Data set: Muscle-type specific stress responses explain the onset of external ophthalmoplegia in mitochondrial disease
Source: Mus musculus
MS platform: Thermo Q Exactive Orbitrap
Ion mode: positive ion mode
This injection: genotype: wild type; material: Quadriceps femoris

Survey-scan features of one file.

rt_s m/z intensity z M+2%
589 614.934 1.6e6 - -
589 60.081 1.4e6 - -
589 328.946 1.2e6 - -
589 491.916 9.8e5 - -
589 533.909 6.3e5 - -
589 370.938 4.5e5 - -
589 368.899 4.2e5 - -
589 247.922 4.1e5 - -
589 245.080 3.5e5 - -
589 172.116 3.1e5 - -
589 202.933 2.7e5 - -
589 98.984 2.3e5 - -
589 71.073 2.2e5 - -
589 305.146 2.1e5 - -
589 362.084 2.0e5 - -
589 75.100 1.9e5 - -
589 185.960 1.8e5 - -
590 184.073 2.0e6 - -
590 259.108 1.4e6 - -
590 125.000 1.2e6 - -
590 421.081 1.1e6 - -
590 104.107 1.0e6 - -
590 616.931 7.1e5 - -
590 218.109 6.5e5 - -
590 64.526 6.2e5 - -
590 495.953 5.5e5 - -
590 430.193 5.4e5 - -
590 332.982 5.3e5 - -
590 739.947 5.2e5 - -
590 595.955 5.1e5 - -
590 164.977 4.6e5 - -
590 136.022 4.6e5 - -
590 100.076 4.5e5 - -
590 546.096 4.5e5 - -
590 273.120 3.8e5 - -
590 86.096 3.2e5 - -
590 622.964 3.0e5 - -
590 174.087 2.4e5 - -
591 701.992 1.4e6 - -
591 214.091 9.3e5 - -
